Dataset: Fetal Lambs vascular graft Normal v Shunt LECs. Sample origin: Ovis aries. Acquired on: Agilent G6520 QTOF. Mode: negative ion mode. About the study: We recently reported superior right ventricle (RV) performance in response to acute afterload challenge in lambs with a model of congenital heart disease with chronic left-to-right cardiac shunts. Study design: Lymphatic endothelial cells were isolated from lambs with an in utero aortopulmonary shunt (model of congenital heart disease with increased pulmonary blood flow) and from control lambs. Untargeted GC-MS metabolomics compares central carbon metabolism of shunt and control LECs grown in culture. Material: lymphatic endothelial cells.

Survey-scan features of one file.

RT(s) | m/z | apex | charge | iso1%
572 | 188.940 | 1.6e3 | - | -
576 | 233.045 | 1.7e3 | - | -
576 | 202.989 | 1.7e3 | - | -
581 | 221.008 | 7.1e3 | - | -
583 | 188.943 | 1.7e3 | - | -
593 | 188.939 | 1.7e3 | - | -
597 | 206.998 | 5.0e3 | - | -
599 | 1040.037 | 1.7e3 | - | -
605 | 256.234 | 1.6e3 | - | -
612 | 207.002 | 5.3e3 | - | -
614 | 179.013 | 2.4e3 | - | -
623 | 179.010 | 2.2e3 | - | -
623 | 263.035 | 1.7e3 | - | -
629 | 207.000 | 4.8e3 | - | -
633 | 207.005 | 4.5e3 | - | -
643 | 179.011 | 2.2e3 | - | -
653 | 178.978 | 2.4e3 | - | -
662 | 206.995 | 4.3e3 | - | -
662 | 235.009 | 3.1e3 | - | -
665 | 221.020 | 6.1e3 | - | -
668 | 706.994 | 1.6e3 | - | -
671 | 207.002 | 4.2e3 | - | -
677 | 220.989 | 8.5e3 | - | -
678 | 242.964 | 2.8e3 | - | -
692 | 179.010 | 1.8e3 | - | -
693 | 136.872 | 1.9e3 | - | -
694 | 162.972 | 1.7e3 | - | -
697 | 228.932 | 2.7e3 | - | -
699 | 141.016 | 6.4e3 | - | -
699 | 294.903 | 2.9e3 | - | -
701 | 127.001 | 1.6e3 | - | -
706 | 188.939 | 1.0e4 | - | -
707 | 122.967 | 5.7e3 | - | -
715 | 221.000 | 6.6e3 | - | -
715 | 116.962 | 3.3e3 | - | -
718 | 162.977 | 1.7e3 | - | -
720 | 176.987 | 2.5e3 | - | -
721 | 866.006 | 3.9e3 | - | -
725 | 221.020 | 5.1e3 | - | -
728 | 244.966 | 1.8e3 | - | -
728 | 228.933 | 1.8e3 | - | -
736 | 207.001 | 4.0e3 | - | -
736 | 178.978 | 2.9e3 | - | -
749 | 206.972 | 5.3e3 | - | -
750 | 207.002 | 4.0e3 | - | -
751 | 179.009 | 1.9e3 | - | -
756 | 221.019 | 5.6e3 | - | -
772 | 179.009 | 2.1e3 | - | -
787 | 220.989 | 7.8e3 | - | -
787 | 221.020 | 5.7e3 | - | -
795 | 178.978 | 2.2e3 | - | -
815 | 244.966 | 1.9e3 | - | -
816 | 221.003 | 6.5e3 | - | -
822 | 171.138 | 2.0e3 | - | -
823 | 706.994 | 1.7e3 | 1 | 22
825 | 179.012 | 1.9e3 | - | -
826 | 207.004 | 4.3e3 | - | -
826 | 244.965 | 1.8e3 | - | -
827 | 194.908 | 1.7e3 | - | -
830 | 263.034 | 1.9e3 | - | -
834 | 221.007 | 5.9e3 | - | -
834 | 178.977 | 1.9e3 | - | -
836 | 244.967 | 1.7e3 | - | -
850 | 221.010 | 6.2e3 | - | -
853 | 179.007 | 2.1e3 | - | -
854 | 136.936 | 2.4e3 | - | -
864 | 194.906 | 3.0e3 | - | -
871 | 179.012 | 2.2e3 | - | -
876 | 192.995 | 4.2e3 | - | -
877 | 221.010 | 6.9e3 | - | -
885 | 232.924 | 4.2e3 | - | -
886 | 292.890 | 2.4e3 | - | -
887 | 248.972 | 7.9e3 | 1 | 7
897 | 221.013 | 6.7e3 | - | -
902 | 265.147 | 1.7e3 | - | -
905 | 272.882 | 2.2e3 | - | -
906 | 179.010 | 2.2e3 | - | -
907 | 306.076 | 2.1e3 | - | -
909 | 263.034 | 2.4e3 | - | -
915 | 178.976 | 1.7e3 | - | -
917 | 983.995 | 3.4e3 | 1 | 24
920 | 194.906 | 5.2e3 | - | -
921 | 136.936 | 2.0e3 | - | -
921 | 605.997 | 1.8e3 | - | -
921 | 258.918 | 1.7e3 | - | -
922 | 1040.038 | 2.1e3 | - | -
923 | 179.013 | 2.3e3 | - | -
925 | 805.985 | 4.6e4 | 1 | 17
925 | 880.021 | 9.1e3 | 1 | 24
925 | 242.966 | 3.4e3 | 1 | 23
926 | 120.038 | 2.2e3 | - | -
927 | 179.009 | 2.7e3 | - | -
927 | 309.101 | 2.4e3 | - | -
929 | 244.966 | 2.2e3 | - | -
931 | 272.883 | 2.6e3 | - | -
931 | 396.857 | 1.9e3 | - | -
932 | 263.035 | 2.9e3 | - | -
936 | 705.991 | 1.2e4 | 1 | 15
936 | 207.007 | 7.0e3 | - | -
937 | 980.018 | 6.5e5 | 1 | 21
937 | 192.994 | 5.6e3 | - | -
937 | 1030.012 | 4.1e3 | - | -
937 | 908.056 | 1.7e3 | - | -
942 | 433.342 | 1.9e3 | - | -
947 | 866.005 | 1.7e3 | - | -
948 | 965.999 | 4.9e4 | - | -
948 | 179.013 | 2.4e3 | - | -
948 | 292.891 | 1.9e3 | - | -
951 | 187.096 | 1.8e3 | - | -
952 | 232.924 | 3.0e3 | - | -
953 | 248.972 | 5.5e3 | - | -
955 | 194.909 | 3.1e3 | - | -
955 | 152.045 | 2.1e3 | - | -
956 | 120.038 | 2.1e3 | - | -
956 | 433.291 | 1.9e3 | - | -
957 | 194.993 | 1.6e3 | - | -
962 | 182.997 | 2.3e3 | - | -
967 | 141.016 | 2.0e3 | - | -
967 | 498.974 | 1.9e3 | - | -
968 | 420.996 | 4.4e3 | 1 | 13
969 | 343.019 | 3.2e3 | - | -
971 | 265.042 | 5.6e4 | 1 | 1
971 | 531.092 | 3.2e3 | - | -
972 | 96.968 | 4.2e3 | - | -
973 | 363.008 | 1.3e4 | - | -
973 | 264.038 | 4.1e3 | - | -
973 | 384.991 | 2.3e3 | - | -
974 | 174.938 | 3.4e3 | - | -
975 | 118.942 | 4.9e3 | - | -
975 | 254.906 | 1.7e3 | - | -
976 | 252.913 | 7.1e3 | - | -
977 | 408.861 | 1.6e3 | - | -
978 | 348.902 | 2.0e3 | - | -
978 | 225.008 | 1.7e3 | - | -
979 | 288.949 | 4.3e3 | - | -
979 | 192.996 | 3.5e3 | - | -
979 | 207.065 | 3.3e3 | - | -
980 | 366.924 | 2.2e3 | - | -
991 | 143.107 | 1.8e3 | - | -
992 | 171.138 | 1.6e3 | - | -
995 | 187.001 | 4.4e3 | - | -
995 | 279.232 | 3.7e3 | - | -
996 | 121.029 | 1.7e5 | 1 | 8
996 | 165.019 | 1.4e5 | 1 | 9
997 | 77.040 | 1.2e4 | - | -
1001 | 983.995 | 2.7e3 | - | -
1002 | 283.263 | 3.7e3 | - | -
1005 | 249.016 | 5.7e3 | - | -
1011 | 255.232 | 6.1e3 | - | -
1036 | 396.861 | 1.7e3 | - | -
1042 | 194.908 | 3.5e3 | - | -
1044 | 192.996 | 3.6e3 | - | -
1044 | 272.883 | 1.6e3 | - | -
1058 | 292.889 | 1.7e3 | - | -
1066 | 192.997 | 3.3e3 | - | -
1069 | 235.007 | 5.9e3 | - | -
1070 | 396.860 | 2.0e3 | 1 | 36
1080 | 166.023 | 2.6e3 | - | -
1082 | 292.891 | 2.1e3 | - | -
1086 | 192.996 | 3.4e3 | - | -
1087 | 474.842 | 1.7e3 | - | -
1090 | 179.013 | 3.0e3 | - | -
1099 | 196.036 | 3.4e3 | - | -
1100 | 197.040 | 1.1e5 | 1 | 1
1100 | 116.025 | 1.7e4 | - | -
1100 | 179.023 | 3.7e3 | - | -
1100 | 134.036 | 3.6e3 | - | -
1100 | 152.045 | 1.8e3 | - | -
1101 | 378.990 | 1.1e4 | 1 | 15
1101 | 377.994 | 3.3e3 | - | -
1102 | 301.012 | 9.4e3 | - | -
1102 | 417.097 | 2.4e3 | - | -
1102 | 456.965 | 1.7e3 | - | -
1103 | 300.016 | 2.9e3 | - | -
1103 | 157.123 | 2.5e3 | - | -
1115 | 605.997 | 1.8e3 | - | -
1123 | 908.052 | 1.6e3 | - | -
1138 | 122.033 | 2.7e3 | - | -
1138 | 193.025 | 1.8e3 | - | -
1139 | 192.993 | 2.3e3 | - | -
1141 | 881.023 | 1.9e3 | - | -
1153 | 441.039 | 1.7e4 | - | -
1153 | 440.038 | 3.7e3 | - | -
1154 | 463.020 | 2.1e3 | - | -
1157 | 194.936 | 1.8e3 | - | -
1165 | 235.010 | 3.8e3 | - | -
1167 | 207.009 | 8.2e3 | 1 | 8
1167 | 433.294 | 2.7e3 | - | -
1170 | 249.018 | 6.6e3 | - | -
1182 | 192.993 | 2.6e3 | - | -
1185 | 706.994 | 1.7e3 | - | -
1192 | 283.263 | 3.5e3 | - | -
1202 | 235.010 | 3.6e3 | - | -
1208 | 194.936 | 2.1e3 | - | -
1214 | 414.857 | 1.8e3 | - | -
1216 | 166.023 | 1.6e3 | - | -
1218 | 414.861 | 1.8e3 | - | -
1227 | 192.993 | 2.2e3 | - | -
1230 | 235.012 | 3.5e3 | - | -
1232 | 254.901 | 1.7e3 | - | -
1235 | 194.937 | 2.2e3 | - | -
1235 | 436.858 | 1.7e3 | - | -
1237 | 254.904 | 1.7e3 | - | -
1238 | 194.887 | 1.7e3 | - | -
1240 | 352.857 | 1.7e3 | - | -
1244 | 412.829 | 2.3e3 | - | -
1244 | 254.900 | 1.7e3 | - | -
1249 | 438.855 | 1.7e3 | - | -
1251 | 780.027 | 1.7e3 | 1 | 23
1253 | 244.965 | 2.4e3 | - | -
1253 | 192.993 | 2.4e3 | - | -
1253 | 194.886 | 1.8e3 | - | -
1255 | 193.025 | 1.6e3 | - | -
1257 | 370.869 | 1.8e3 | - | -
1258 | 235.013 | 3.4e3 | - | -
1263 | 516.020 | 3.1e3 | - | -
1269 | 414.868 | 2.5e3 | - | -
1270 | 201.025 | 1.6e3 | - | -
1274 | 235.004 | 3.1e3 | - | -
1274 | 235.034 | 2.3e3 | - | -
1277 | 194.937 | 2.2e3 | - | -
1282 | 235.015 | 2.9e3 | - | -
1282 | 370.868 | 1.7e3 | - | -
1290 | 244.965 | 2.7e3 | - | -
1292 | 156.947 | 1.9e3 | - | -
1297 | 174.956 | 2.0e3 | - | -
1298 | 192.993 | 2.4e3 | - | -
1305 | 436.860 | 1.8e3 | - | -
1307 | 996.014 | 2.0e3 | - | -
1310 | 518.848 | 1.6e3 | - | -
1319 | 338.895 | 1.6e3 | - | -
1321 | 235.017 | 2.5e3 | - | -
1322 | 194.886 | 1.9e3 | - | -
1322 | 192.993 | 1.8e3 | - | -
1330 | 235.020 | 2.7e3 | - | -
1331 | 276.945 | 1.6e3 | - | -
1335 | 192.993 | 1.6e3 | - | -
1336 | 254.901 | 1.9e3 | - | -
1342 | 207.066 | 3.9e3 | - | -
1349 | 235.020 | 2.3e3 | - | -
1350 | 500.846 | 1.6e3 | - | -
1351 | 414.865 | 2.7e3 | - | -
1351 | 254.905 | 1.7e3 | - | -
1353 | 412.828 | 2.8e3 | - | -
1355 | 223.021 | 1.8e3 | - | -
1357 | 207.066 | 3.6e3 | - | -
1360 | 141.016 | 1.9e3 | - | -
1367 | 440.861 | 2.1e3 | - | -
1367 | 223.022 | 1.6e3 | - | -
1371 | 276.944 | 1.8e3 | - | -
1374 | 436.856 | 1.7e3 | - | -
1379 | 265.034 | 1.6e3 | - | -
1380 | 806.987 | 7.7e3 | - | -
1384 | 192.994 | 1.6e3 | - | -
1387 | 194.882 | 1.8e3 | - | -
1388 | 982.018 | 2.3e4 | - | -
1388 | 235.022 | 2.4e3 | - | -
1390 | 194.937 | 3.1e3 | - | -
1399 | 412.829 | 3.1e3 | - | -
1408 | 192.992 | 1.7e3 | - | -
1409 | 235.026 | 2.4e3 | - | -
1409 | 194.879 | 1.9e3 | - | -
1410 | 881.024 | 2.2e3 | - | -
1410 | 223.023 | 1.8e3 | - | -
1411 | 192.883 | 2.0e3 | - | -
1413 | 410.853 | 1.6e3 | - | -
1417 | 706.993 | 1.8e3 | - | -
1428 | 176.929 | 1.6e3 | - | -
1429 | 358.878 | 2.0e3 | - | -
1430 | 436.862 | 1.8e3 | - | -
1436 | 194.884 | 1.7e3 | - | -
1437 | 438.856 | 1.9e3 | - | -
1442 | 194.880 | 2.3e3 | - | -
1444 | 500.843 | 1.8e3 | - | -
1446 | 265.033 | 1.8e3 | - | -
1451 | 235.025 | 2.7e3 | - | -
1451 | 223.022 | 1.8e3 | - | -
1451 | 436.858 | 1.7e3 | - | -
1454 | 194.880 | 1.9e3 | - | -
1454 | 276.944 | 1.8e3 | - | -
1458 | 274.880 | 2.1e3 | - | -
1460 | 780.026 | 1.7e3 | - | -
1462 | 193.022 | 1.9e3 | - | -
1464 | 254.902 | 2.2e3 | - | -
1468 | 194.881 | 2.1e3 | - | -
1471 | 518.849 | 3.1e3 | - | -
1471 | 186.974 | 2.0e3 | - | -
1472 | 257.923 | 1.8e3 | - | -
1476 | 536.804 | 1.8e3 | - | -
1478 | 410.857 | 1.7e3 | - | -
1479 | 436.857 | 2.0e3 | - | -
1479 | 577.817 | 1.6e3 | - | -
1486 | 880.020 | 8.9e3 | - | -
1487 | 338.896 | 2.8e3 | 1 | 20
1488 | 216.923 | 1.7e3 | - | -
1497 | 408.860 | 1.6e3 | - | -
1499 | 436.857 | 1.7e3 | 1 | 30
1500 | 235.027 | 2.6e3 | - | -
1507 | 436.863 | 1.7e3 | - | -
1508 | 193.027 | 1.8e3 | - | -
1511 | 805.984 | 4.6e4 | - | -
1511 | 235.027 | 2.8e3 | - | -
1511 | 194.881 | 1.9e3 | - | -
1517 | 265.030 | 1.7e3 | - | -
1518 | 194.938 | 3.7e3 | - | -
1520 | 186.973 | 2.1e3 | - | -
1520 | 265.035 | 1.8e3 | - | -
1521 | 457.831 | 1.7e3 | - | -
1522 | 196.883 | 1.9e3 | - | -
1523 | 414.866 | 3.6e3 | - | -
1527 | 980.017 | 6.3e5 | - | -
1527 | 705.990 | 1.1e4 | - | -
1528 | 263.035 | 7.6e3 | - | -
1530 | 192.884 | 2.2e3 | - | -
1531 | 410.856 | 1.7e3 | - | -
1534 | 981.019 | 1.3e5 | - | -
1534 | 235.030 | 2.6e3 | - | -
1537 | 1030.011 | 3.5e3 | - | -
1538 | 605.997 | 2.0e3 | - | -
1539 | 196.882 | 1.8e3 | - | -
1542 | 192.881 | 1.8e3 | - | -
1542 | 436.861 | 1.7e3 | - | -
1543 | 276.944 | 2.0e3 | - | -
1543 | 233.924 | 1.9e3 | - | -
1543 | 216.924 | 1.8e3 | - | -
1543 | 234.920 | 1.7e3 | - | -
1546 | 221.024 | 1.4e4 | - | -
1553 | 179.014 | 5.0e3 | - | -
1554 | 436.859 | 1.9e3 | - | -
1555 | 265.032 | 1.9e3 | - | -
1557 | 254.902 | 1.9e3 | - | -
1559 | 192.885 | 1.9e3 | - | -
1561 | 517.850 | 1.7e3 | - | -
1572 | 534.807 | 5.5e3 | - | -
1574 | 552.817 | 1.7e3 | - | -
1576 | 438.856 | 1.9e3 | - | -
1580 | 194.938 | 3.6e3 | - | -
1580 | 535.807 | 2.4e3 | - | -
1580 | 235.027 | 2.3e3 | - | -
1583 | 456.831 | 5.0e3 | - | -
1586 | 578.814 | 3.4e3 | - | -
1588 | 194.880 | 2.3e3 | - | -
1589 | 194.884 | 1.7e3 | - | -
1591 | 235.019 | 2.3e3 | - | -
1593 | 473.845 | 2.9e3 | - | -
1593 | 536.806 | 2.1e3 | 1 | 36
1595 | 474.841 | 1.2e4 | 1 | 37
1596 | 173.957 | 5.2e3 | - | -
1596 | 412.828 | 3.9e3 | - | -
1596 | 440.866 | 3.5e3 | - | -
1596 | 552.817 | 1.9e3 | - | -
1597 | 258.920 | 5.4e3 | - | -
1597 | 500.844 | 1.9e3 | 1 | 39
1598 | 396.863 | 1.6e4 | 1 | 33
1598 | 395.867 | 3.9e3 | - | -
1599 | 352.856 | 3.9e3 | - | -
1599 | 155.947 | 3.7e3 | - | -
1599 | 156.946 | 3.5e3 | - | -
1600 | 154.947 | 3.4e4 | - | -
1600 | 336.897 | 1.9e4 | 1 | 25
1600 | 193.028 | 1.7e3 | - | -
1601 | 172.957 | 4.5e4 | - | -
1601 | 232.924 | 1.2e4 | - | -
1601 | 292.891 | 1.1e4 | - | -
1601 | 116.962 | 2.6e3 | - | -
1601 | 186.973 | 2.3e3 | - | -
1601 | 254.903 | 2.0e3 | - | -
1602 | 414.868 | 4.4e3 | - | -
1603 | 335.901 | 5.0e3 | - | -
1603 | 174.956 | 4.1e3 | - | -
1603 | 254.901 | 1.9e3 | - | -
1604 | 370.868 | 3.8e3 | - | -
1605 | 136.936 | 9.4e3 | - | -
1606 | 310.901 | 4.9e3 | - | -
1606 | 294.889 | 2.2e3 | - | -
1608 | 274.880 | 2.6e3 | 1 | 28
1608 | 293.890 | 2.4e3 | - | -
1608 | 234.922 | 2.2e3 | - | -
1612 | 233.924 | 2.2e3 | - | -
1613 | 407.279 | 1.9e3 | - | -
1614 | 433.295 | 5.6e3 | 1 | 29
1614 | 194.937 | 2.5e3 | - | -
1614 | 380.973 | 2.1e3 | - | -
1614 | 494.961 | 1.6e3 | - | -
1615 | 225.011 | 5.0e3 | - | -
1615 | 235.181 | 3.8e3 | - | -
1615 | 199.170 | 3.1e3 | 1 | 19
1618 | 416.268 | 1.7e3 | - | -
1619 | 265.148 | 3.1e4 | 1 | 14
1619 | 227.202 | 3.2e3 | 1 | 22
1620 | 439.112 | 2.9e3 | 1 | 33
1621 | 248.973 | 2.9e4 | 1 | 4
1621 | 255.233 | 1.2e4 | 1 | 20
1621 | 297.152 | 1.7e3 | - | -
1621 | 581.367 | 1.7e3 | - | -
1622 | 311.169 | 8.9e3 | 1 | 22
1622 | 293.180 | 2.3e3 | - | -
1622 | 286.911 | 1.9e3 | - | -
1623 | 325.185 | 2.5e3 | - | -
1623 | 485.134 | 1.6e3 | 1 | 37
